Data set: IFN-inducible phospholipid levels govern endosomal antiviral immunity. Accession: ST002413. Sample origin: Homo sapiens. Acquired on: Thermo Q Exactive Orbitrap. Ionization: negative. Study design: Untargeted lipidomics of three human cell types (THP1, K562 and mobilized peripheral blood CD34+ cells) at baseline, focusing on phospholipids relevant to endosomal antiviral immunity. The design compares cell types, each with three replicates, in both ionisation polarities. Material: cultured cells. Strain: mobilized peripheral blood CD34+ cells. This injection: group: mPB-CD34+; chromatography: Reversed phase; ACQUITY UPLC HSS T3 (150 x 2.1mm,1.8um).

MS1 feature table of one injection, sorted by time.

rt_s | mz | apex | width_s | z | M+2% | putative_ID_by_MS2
491 | 223.029 | 6.1e4 | 5 | - | - |
493 | 383.176 | 7.0e4 | 564 | - | - |
500 | 665.358 | 4.9e4 | 20 | 1 | - |
501 | 332.175 | 4.6e4 | 20 | 2 | - |
502 | 323.155 | 5.9e4 | 537 | - | - |
503 | 279.234 | 2.6e5 | 5 | 1 | - |
505 | 241.218 | 3.9e5 | 10 | 1 | - |
506 | 329.250 | 5.0e4 | 4 | 1 | - |
513 | 329.250 | 6.3e4 | 4 | 1 | - |
516 | 405.270 | 6.3e4 | 4 | 1 | - |
522 | 341.271 | 7.8e4 | 5 | 1 | - |
525 | 339.234 | 9.5e4 | 5 | 1 | - |
526 | 403.266 | 5.5e4 | 5 | 1 | - |
528 | 305.250 | 7.3e4 | 4 | 1 | - |
531 | 433.334 | 1.2e5 | 6 | 1 | - |
531 | 267.234 | 7.9e4 | 20 | 1 | - |
543 | 355.323 | 2.6e5 | 4 | 1 | - |
546 | 194.906 | 1.4e5 | 244 | - | - |
546 | 371.154 | 7.3e4 | 7 | 1 | - |
546 | 499.366 | 4.3e4 | 7 | 1 | - |
548 | 255.234 | 1.5e7 | 7 | 1 | 1 |
548 | 355.159 | 3.4e5 | 7 | 1 | - |
548 | 337.237 | 2.1e5 | 7 | 1 | - |
548 | 587.510 | 1.6e5 | 7 | 1 | 9 |
548 | 323.221 | 1.5e5 | 7 | 1 | - | C17H32NaO4-
548 | 403.266 | 1.0e5 | 8 | 1 | - |
548 | 340.212 | 9.8e4 | 7 | 1 | - |
548 | 465.308 | 8.5e4 | 10 | 1 | - |
548 | 394.264 | 7.0e4 | 402 | - | - |
548 | 533.457 | 6.9e4 | 6 | - | - | C32H62NaO4-
548 | 701.597 | 6.6e4 | 7 | 1 | 17 |
548 | 431.195 | 5.1e4 | 9 | - | - |
548 | 579.396 | 4.6e4 | 7 | 1 | - |
548 | 270.110 | 4.2e4 | 7 | - | - |
549 | 391.290 | 5.3e5 | 479 | 1 | 3 |
552 | 331.266 | 2.1e5 | 5 | 1 | - |
552 | 223.029 | 6.1e4 | 5 | - | - |
553 | 389.292 | 1.5e5 | 5 | 1 | - |
553 | 375.277 | 7.2e4 | 5 | - | - |
553 | 669.461 | 4.3e4 | 6 | 1 | 22 |
